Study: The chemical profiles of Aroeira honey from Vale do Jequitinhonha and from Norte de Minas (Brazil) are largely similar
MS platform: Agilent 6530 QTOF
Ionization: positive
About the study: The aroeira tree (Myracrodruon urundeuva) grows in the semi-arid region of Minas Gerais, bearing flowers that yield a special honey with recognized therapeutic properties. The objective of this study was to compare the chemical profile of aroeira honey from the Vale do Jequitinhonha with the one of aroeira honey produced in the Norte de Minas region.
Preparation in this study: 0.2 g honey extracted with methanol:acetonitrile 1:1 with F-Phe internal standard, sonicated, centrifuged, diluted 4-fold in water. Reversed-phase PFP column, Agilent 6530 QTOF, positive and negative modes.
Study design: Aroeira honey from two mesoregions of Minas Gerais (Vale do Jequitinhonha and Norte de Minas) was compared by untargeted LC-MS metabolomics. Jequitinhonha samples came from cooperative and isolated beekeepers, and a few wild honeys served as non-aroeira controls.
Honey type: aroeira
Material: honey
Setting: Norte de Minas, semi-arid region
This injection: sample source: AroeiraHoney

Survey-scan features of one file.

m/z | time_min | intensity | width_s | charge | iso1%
332.131 | 11.53 | 2.0e3 | 5 | - | -
133.924 | 11.53 | 1.8e3 | 54 | - | -
373.179 | 11.53 | 1.8e3 | 5 | - | -
317.119 | 11.53 | 1.2e3 | 6 | - | -
235.086 | 11.54 | 2.5e3 | 6 | - | -
171.142 | 11.54 | 2.3e3 | 7 | - | -
515.148 | 11.54 | 1.6e3 | 9 | - | -
116.970 | 11.54 | 1.4e3 | 8 | - | -
167.027 | 11.54 | 1.2e3 | 8 | - | -
356.130 | 11.54 | 1.2e3 | 3 | - | -
162.105 | 11.54 | 1.2e3 | 23 | - | -
384.198 | 11.55 | 3.7e3 | 4 | - | -
263.148 | 11.55 | 2.8e3 | 9 | - | -
108.074 | 11.55 | 2.8e3 | 38 | - | -
309.117 | 11.55 | 2.4e3 | 6 | - | -
227.122 | 11.55 | 2.0e3 | 4 | - | -
225.142 | 11.55 | 1.8e3 | 9 | - | -
397.134 | 11.55 | 1.3e3 | 4 | - | -
411.164 | 11.55 | 1.1e3 | 7 | - | -
267.111 | 11.56 | 4.6e3 | 11 | - | -
331.100 | 11.56 | 4.0e3 | 5 | - | -
377.143 | 11.56 | 2.2e3 | 5 | - | -
172.033 | 11.56 | 1.7e3 | 8 | - | -
250.115 | 11.56 | 1.2e3 | 4 | - | -
117.064 | 11.56 | 1.2e3 | 2 | - | -
172.069 | 11.56 | 1.1e3 | 5 | - | -
365.143 | 11.56 | 1.1e3 | 11 | - | -
321.114 | 11.56 | 1.1e3 | 5 | - | -
381.187 | 11.56 | 1.1e3 | 6 | - | -
212.085 | 11.57 | 3.1e3 | 5 | - | -
389.105 | 11.57 | 2.8e3 | 5 | - | -
436.181 | 11.57 | 2.3e3 | 5 | - | -
336.113 | 11.57 | 2.2e3 | 6 | - | -
253.136 | 11.57 | 1.6e3 | 4 | - | -
245.027 | 11.57 | 1.5e3 | 6 | - | -
441.170 | 11.57 | 1.5e3 | 5 | - | -
441.797 | 11.57 | 1.4e3 | 4 | - | -
337.116 | 11.57 | 1.4e3 | 7 | - | -
178.079 | 11.57 | 1.3e3 | 4 | - | -
194.067 | 11.57 | 1.3e3 | 4 | - | -
